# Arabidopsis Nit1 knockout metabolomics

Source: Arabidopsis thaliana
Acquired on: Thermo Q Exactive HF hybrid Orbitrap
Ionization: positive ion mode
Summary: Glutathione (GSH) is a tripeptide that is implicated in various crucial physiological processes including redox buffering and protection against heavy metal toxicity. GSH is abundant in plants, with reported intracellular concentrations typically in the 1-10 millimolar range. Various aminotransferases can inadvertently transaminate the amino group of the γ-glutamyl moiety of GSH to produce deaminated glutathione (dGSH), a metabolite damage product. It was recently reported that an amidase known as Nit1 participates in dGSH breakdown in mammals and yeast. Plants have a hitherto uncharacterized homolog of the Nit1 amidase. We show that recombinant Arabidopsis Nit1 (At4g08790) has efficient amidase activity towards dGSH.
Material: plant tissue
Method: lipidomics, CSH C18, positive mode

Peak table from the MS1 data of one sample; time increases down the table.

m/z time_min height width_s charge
214.0994 8.09 1.1e6 6 -
830.6890 8.11 9.9e5 4 1
214.0742 8.11 7.5e5 10 -
823.6429 8.11 1.3e6 7 1
191.0706 8.11 8.7e5 3 -
705.5185 8.11 7.0e5 6 1
844.7035 8.11 6.5e5 5 1
760.6607 8.12 6.8e5 4 1
835.6437 8.12 6.3e5 4 1
765.6178 8.12 4.5e5 4 1
849.6596 8.12 5.2e5 3 1
749.6242 8.13 1.2e6 4 1
413.2668 8.15 1.9e6 6 1
830.6627 8.15 6.7e5 4 1
708.6303 8.15 5.3e5 4 1
236.0739 8.16 1.1e6 17 -
216.9231 8.16 4.5e5 6 -
214.1021 8.17 1.5e6 23 -
302.1449 8.18 1.3e6 6 1
226.9516 8.18 5.9e5 7 -
721.6269 8.19 4.5e5 2 1
159.0305 8.21 9.2e5 17 -
160.0230 8.21 6.4e5 14 -
214.0803 8.23 1.6e6 12 -
966.2645 8.24 1.2e6 4 1
712.6831 8.24 5.9e5 3 1
720.6513 8.24 4.8e5 3 -
688.6406 8.24 5.3e6 3 1
846.2940 8.24 1.4e6 3 1
595.4720 8.24 1.2e6 4 1
784.5501 8.24 7.7e5 5 1
599.5035 8.25 1.0e6 4 1
646.6147 8.26 6.1e5 3 1
401.2904 8.27 2.8e6 4 -
399.3901 8.27 1.1e6 4 -
694.6360 8.27 8.2e5 3 1
883.5391 8.27 7.3e5 3 2
208.1722 8.27 4.9e5 3 -
338.3422 8.27 4.9e5 15 -
214.1020 8.28 1.2e6 6 -
214.0741 8.28 5.7e5 7 -
695.6136 8.29 2.0e6 4 1
835.7137 8.29 1.8e6 4 -
812.5814 8.29 1.3e6 4 1
663.6085 8.29 1.2e6 4 1
878.6624 8.29 8.4e5 4 1
768.7241 8.29 7.0e5 4 1
402.2938 8.29 6.9e5 4 -
699.5957 8.29 6.8e5 3 1
492.4058 8.29 5.7e5 3 -
883.0362 8.29 5.4e5 3 -
924.7456 8.29 4.5e5 3 -
380.2801 8.30 7.7e5 6 -
553.4414 8.30 3.2e6 4 1
425.3783 8.30 2.2e6 4 1
134.3585 8.30 8.8e5 4 -
128.0622 8.30 5.7e5 5 -
462.8569 8.30 5.6e5 2 2
445.3824 8.30 5.2e5 3 -
268.2189 8.31 1.6e6 3 2
134.3617 8.31 5.9e5 4 -
595.4894 8.32 9.0e5 2 1
413.3207 8.32 7.9e5 4 1
134.1068 8.32 6.5e5 5 -
341.3207 8.32 5.0e6 4 1
179.4152 8.32 4.9e6 4 -
327.3050 8.32 4.4e6 4 1
149.1327 8.32 3.9e6 4 -
858.7215 8.32 3.7e6 6 1
189.1640 8.32 3.5e6 4 -
717.7492 8.32 3.1e6 4 1
179.4203 8.32 3.1e6 4 -
177.1640 8.32 2.9e6 4 -
395.3678 8.32 2.7e6 4 1
599.5557 8.32 2.6e6 4 -
407.3677 8.32 2.6e6 5 1
463.4308 8.32 2.5e6 4 1
478.4496 8.32 2.3e6 4 -
163.1483 8.32 2.2e6 4 -
391.3364 8.32 2.2e6 4 1
717.6151 8.32 2.1e6 4 -
273.2580 8.32 2.0e6 5 -
749.6231 8.32 1.8e6 5 1
545.5088 8.32 1.8e6 4 -
285.2580 8.32 1.8e6 4 -
325.2894 8.32 1.7e6 4 1
353.3208 8.32 1.4e6 4 1
382.3554 8.32 1.3e6 4 -
271.2424 8.32 1.3e6 4 -
449.4149 8.32 1.2e6 4 -
313.2893 8.32 1.2e6 4 -
219.2110 8.32 1.2e6 4 -
133.1013 8.32 1.2e6 4 -
461.4149 8.32 1.1e6 4 1
475.4305 8.32 1.1e6 4 -
367.3365 8.32 9.6e5 2 -
457.3835 8.32 9.0e5 4 -
147.1170 8.32 8.9e5 3 -
287.2736 8.32 8.6e5 3 -
170.4054 8.32 7.8e5 4 -
159.1170 8.32 7.4e5 3 -
243.2111 8.32 7.2e5 4 -
145.1014 8.32 7.0e5 2 -
744.6870 8.32 6.9e5 4 -
882.7340 8.32 6.9e5 3 1
444.3757 8.32 6.4e5 5 -
123.1169 8.32 6.4e5 3 -
204.1832 8.32 6.2e5 3 -
260.2458 8.32 6.1e5 3 -
173.1327 8.32 5.9e5 2 -
435.3992 8.32 5.8e5 3 -
741.7494 8.32 5.7e5 4 -
517.4772 8.32 5.6e5 5 -
192.1831 8.32 5.1e5 2 -
315.3051 8.32 5.0e5 3 -
503.4613 8.32 4.7e5 4 -
383.3681 8.32 4.7e5 4 -
304.2078 8.33 7.7e5 5 -
489.4457 8.34 1.1e6 4 1
137.1327 8.34 1.1e6 4 -
744.7016 8.34 5.3e5 7 -
409.3834 8.34 4.4e6 5 1
477.4462 8.34 4.3e6 4 -
381.3520 8.34 3.7e6 4 -
191.1796 8.34 3.3e6 4 -
217.1953 8.34 3.1e6 4 -
259.2424 8.34 3.0e6 4 -
203.1797 8.34 2.7e6 5 -
531.4933 8.34 2.5e6 4 -
205.1954 8.34 2.4e6 5 -
245.2267 8.34 2.1e6 4 -
231.2110 8.34 2.0e6 5 -
743.6823 8.34 1.8e6 4 -
257.2266 8.34 1.6e6 4 -
135.1169 8.34 1.5e6 4 -
532.4966 8.34 1.4e6 4 -
701.6709 8.34 1.1e6 4 -
339.3050 8.34 1.0e6 4 -
161.1327 8.34 1.0e6 4 -
717.7705 8.34 1.0e6 4 -
871.5739 8.34 9.9e5 4 -
491.4617 8.34 9.6e5 4 -
717.5790 8.34 9.5e5 4 -
299.2738 8.34 8.2e5 4 -
393.3521 8.34 8.1e5 4 -
175.1484 8.34 8.0e5 4 -
179.6709 8.34 7.9e5 4 -
860.7265 8.34 7.7e5 6 -
229.1954 8.34 7.6e5 3 -
529.4768 8.34 7.1e5 2 -
852.6228 8.34 7.0e5 2 -
247.2424 8.34 6.8e5 4 -
716.3301 8.34 6.5e5 3 1
573.5395 8.34 6.1e5 2 -
557.5086 8.34 5.9e5 4 -
694.7508 8.34 5.9e5 3 -
274.2615 8.34 5.7e5 2 -
170.4098 8.34 5.4e5 5 -
571.5247 8.34 5.3e5 4 -
151.1483 8.34 5.3e5 3 -
587.5557 8.34 5.1e5 3 -
190.1673 8.34 4.8e5 3 -
600.5596 8.35 1.3e6 4 -
421.3834 8.35 1.2e6 4 1
355.3367 8.35 9.1e5 4 -
423.3991 8.35 7.1e5 4 -
261.2581 8.35 5.7e5 2 -
737.6008 8.36 4.0e6 3 1
863.6742 8.36 2.2e6 3 1
716.5551 8.36 7.4e5 4 -
180.4033 8.36 6.6e5 4 -
121.1013 8.36 5.5e5 3 -
676.6042 8.36 4.2e6 4 1
850.6192 8.36 2.7e6 3 1
716.6138 8.36 2.1e6 2 -
779.5846 8.36 8.3e5 2 1
546.5124 8.36 6.8e5 2 -
543.4935 8.36 5.6e5 5 -
745.7065 8.36 4.9e5 4 -
450.4184 8.36 4.7e5 4 -
209.0811 8.37 9.7e5 2 -
159.0112 8.37 9.5e5 5 -
479.3933 8.37 6.6e5 3 -
884.7353 8.37 5.7e5 3 -
771.6059 8.37 5.1e5 3 -
191.0706 8.38 8.9e5 3 -
784.5494 8.38 6.8e5 4 1
247.1670 8.38 5.9e5 3 -
803.7111 8.38 5.8e5 3 -
817.6118 8.38 5.1e5 3 -
371.2411 8.38 4.9e5 1 -
698.5889 8.38 1.2e6 3 1
867.5354 8.39 4.9e5 3 2
245.0654 8.40 3.3e6 4 -
1031.2905 8.40 3.1e6 4 1
245.3154 8.40 3.1e6 4 -
245.5650 8.40 2.9e6 4 2
1008.2912 8.40 2.7e6 5 1
1007.2903 8.40 2.4e6 5 -
245.0735 8.40 2.1e6 4 -
245.3235 8.40 2.0e6 4 -
245.5731 8.40 1.7e6 4 2
245.8148 8.40 1.7e6 4 2
1051.3591 8.40 1.3e6 3 1
965.2551 8.40 1.2e6 4 -
966.2557 8.40 1.2e6 4 1
1050.3579 8.40 1.1e6 3 -
245.8229 8.40 1.1e6 4 -
131.1626 8.41 2.1e6 12 -
304.2119 8.41 9.2e5 7 -
225.0431 8.41 4.5e5 3 -
1053.3570 8.42 6.8e5 3 -
1036.2875 8.42 4.7e5 4 -
1011.2862 8.43 7.6e5 2 -
714.6561 8.44 5.1e6 3 1
719.6110 8.44 1.0e6 3 1
697.6300 8.44 9.2e5 3 1
216.9230 8.44 6.0e5 10 -
317.1154 8.44 4.8e5 9 -
214.0742 8.45 5.6e5 6 -
941.6530 8.45 3.5e6 4 1
413.2668 8.45 2.1e6 9 1
864.7081 8.45 1.8e6 4 1
302.1449 8.45 1.5e6 9 -
869.6650 8.45 7.6e5 4 1
324.2173 8.46 1.5e6 44 -
226.9516 8.47 5.9e5 11 -
696.6878 8.48 2.5e6 4 1
638.5883 8.48 6.6e5 4 1
658.6146 8.48 6.1e5 4 1
951.7383 8.48 5.9e5 3 1
902.5890 8.48 5.4e5 4 1
216.1545 8.48 5.3e5 4 -
708.6881 8.50 6.9e5 4 1
660.6299 8.50 5.2e5 5 1
817.6121 8.53 4.0e6 3 1
197.0811 8.53 5.6e5 4 -
895.6801 8.53 5.2e6 4 1
795.6301 8.53 3.5e6 4 1
840.6874 8.53 5.2e5 4 1
911.6548 8.53 4.7e5 4 -
918.7551 8.53 4.7e5 4 1
240.2689 8.56 2.3e6 4 1
718.6870 8.56 1.2e6 3 1
836.7298 8.56 9.0e5 3 1
870.6959 8.56 5.8e5 3 1
666.5831 8.56 5.6e5 4 1
597.4888 8.57 2.5e6 3 1
599.5044 8.57 2.3e6 3 1
522.5619 8.57 1.1e6 4 1
308.2077 8.57 4.5e5 24 -
141.0006 8.58 4.4e6 58 -
214.1056 8.58 5.8e5 44 -
766.6512 8.61 3.3e6 6 1
710.6462 8.61 9.9e5 4 1
749.6230 8.61 6.0e5 6 -
748.6138 8.61 4.7e5 6 -
938.7827 8.63 8.5e5 4 1
397.3836 8.63 6.7e5 8 1
747.6089 8.63 5.3e5 9 -
626.5887 8.63 4.7e5 5 1
712.6613 8.64 5.5e5 4 1
851.6746 8.65 4.7e5 4 -
716.6719 8.68 3.6e6 4 1
675.5908 8.68 1.3e6 3 1
1040.2833 8.68 1.1e6 3 1
670.6358 8.68 9.9e5 4 1
635.5986 8.68 5.2e5 2 1
792.6119 8.68 4.8e5 3 1
1016.8472 8.69 1.0e6 4 1
739.6018 8.69 5.0e5 4 1
214.0804 8.69 1.7e6 26 -
214.1021 8.70 1.5e6 28 -
439.3940 8.71 4.7e5 5 -
920.3127 8.72 2.5e6 3 1
750.6314 8.72 1.8e6 3 -
772.6142 8.72 1.6e6 2 -
789.5952 8.72 1.6e6 3 1
209.0811 8.72 1.3e6 2 -
718.6845 8.72 1.3e6 4 1
191.0706 8.72 1.2e6 2 -
191.1070 8.72 1.1e6 3 -
279.1527 8.72 9.9e5 4 1
151.0756 8.72 8.7e5 2 -
205.1228 8.72 6.0e5 2 -
192.1632 8.72 5.8e5 3 -
393.2912 8.72 5.1e5 22 -
533.4377 8.72 5.0e5 3 -
167.0342 8.72 4.9e5 3 -
601.4990 8.72 4.8e5 3 1
279.1415 8.72 4.7e5 23 -
532.4404 8.72 4.6e5 8 -
163.1331 8.74 2.0e6 81 -
620.6220 8.76 1.4e6 4 -
409.3834 8.76 5.8e5 4 1
659.6112 8.76 2.9e6 3 1
367.3364 8.76 5.3e5 4 1
704.6352 8.76 5.3e5 4 1
619.6186 8.78 3.1e6 4 -
636.6455 8.78 1.1e6 4 1
862.6189 8.78 6.2e5 4 1
129.1024 8.78 5.6e5 54 -
722.7034 8.79 6.4e5 5 1
543.4932 8.82 5.1e5 6 1
811.6965 8.82 5.2e5 6 -
828.7014 8.84 8.0e5 4 -
829.7037 8.84 7.4e5 3 -
1016.8469 8.84 6.1e5 5 1
865.6890 8.84 4.1e6 3 1
1106.3077 8.84 3.6e6 2 1
1081.3103 8.84 3.1e6 3 1
860.7330 8.84 2.6e6 3 1
1056.4684 8.84 1.1e6 3 -
397.3832 8.84 1.1e6 2 -
782.6463 8.84 8.6e5 5 1
1111.3655 8.84 6.5e5 3 1
285.0100 8.84 6.0e5 3 -
1021.8007 8.84 6.0e5 5 -
722.6659 8.84 6.0e5 2 -
727.6217 8.84 5.2e5 3 -
225.0430 8.84 5.0e5 2 -
263.8198 8.85 4.5e6 2 -
263.5697 8.85 4.4e6 2 -
264.0693 8.85 4.3e6 2 2
1055.4313 8.85 3.3e6 3 1
1105.3099 8.85 2.8e6 2 -
264.3190 8.85 2.7e6 2 2
263.5788 8.85 2.6e6 2 -
263.8287 8.85 2.5e6 3 -
264.0783 8.85 2.5e6 2 2
302.1448 8.85 2.0e6 8 -
1124.3771 8.85 2.0e6 2 1
1039.2780 8.85 1.8e6 3 1
264.3282 8.85 1.5e6 2 2
1042.2749 8.85 1.3e6 2 1
871.6792 8.85 1.1e6 4 -
884.7088 8.85 6.8e5 2 1
1055.1283 8.86 7.3e5 4 3
317.1153 8.88 4.7e5 7 -
866.7280 8.89 1.8e6 5 1
209.0811 8.89 1.0e6 4 -
872.6816 8.89 6.0e5 4 -
806.6285 8.89 4.6e5 3 -
704.6351 8.90 1.9e6 6 1
708.6297 8.90 4.8e5 3 1
599.5043 8.92 1.4e6 4 1
913.6696 8.92 1.1e6 5 1
920.7693 8.92 1.0e6 4 1
919.7504 8.92 9.1e5 4 -
962.8197 8.92 8.3e5 4 1
882.7343 8.92 6.5e5 4 1
543.4930 8.92 5.3e5 6 1
214.1014 8.95 1.2e6 7 -
764.6352 8.95 5.5e5 5 1
504.5149 8.96 4.9e5 4 -
130.1614 8.96 4.6e5 10 -
1016.8453 9.00 1.9e6 5 1
940.7982 9.00 1.5e6 3 1
744.6669 9.00 8.8e5 3 1
1021.8002 9.00 8.7e5 6 1
614.5879 9.00 6.1e5 4 -
317.1154 9.00 5.2e5 9 -
611.5559 9.00 5.1e5 5 1
896.7863 9.00 4.6e5 3 1
413.2668 9.00 2.8e6 9 1
945.7533 9.00 7.5e5 4 1
279.1527 9.02 6.7e5 4 -
141.0006 9.02 4.5e6 8 -
871.5753 9.05 4.7e5 4 -
686.6461 9.07 8.1e5 4 1
756.7028 9.07 7.9e5 4 1
1115.3021 9.10 7.8e5 3 1
1114.3019 9.10 6.6e5 3 -
1043.8413 9.10 5.0e5 6 1
758.6813 9.11 1.2e6 4 1
688.6616 9.12 7.3e5 4 -
131.1631 9.13 1.9e6 3 -
285.2580 9.13 4.5e5 4 -
489.4462 9.13 4.4e5 2 -
196.1801 9.14 2.6e6 4 2
805.6629 9.14 1.9e6 4 1
196.1859 9.14 1.7e6 4 2
196.4308 9.14 1.6e6 4 -
409.3834 9.14 1.3e6 4 1
811.7452 9.14 1.3e6 3 1
341.3209 9.14 1.2e6 4 1
217.1952 9.14 1.2e6 3 1
545.5090 9.14 1.1e6 4 1
196.4365 9.14 1.1e6 3 -
149.1327 9.14 1.0e6 4 -
327.3051 9.14 9.6e5 4 -
477.4465 9.14 9.5e5 4 1
395.3678 9.14 9.0e5 4 1
189.1641 9.14 8.9e5 4 -
449.4148 9.14 8.7e5 4 1
191.1796 9.14 7.9e5 4 -
847.6485 9.14 7.8e5 4 1
744.6668 9.14 7.7e5 4 1
381.3523 9.14 7.6e5 4 1
205.1955 9.14 7.0e5 4 -
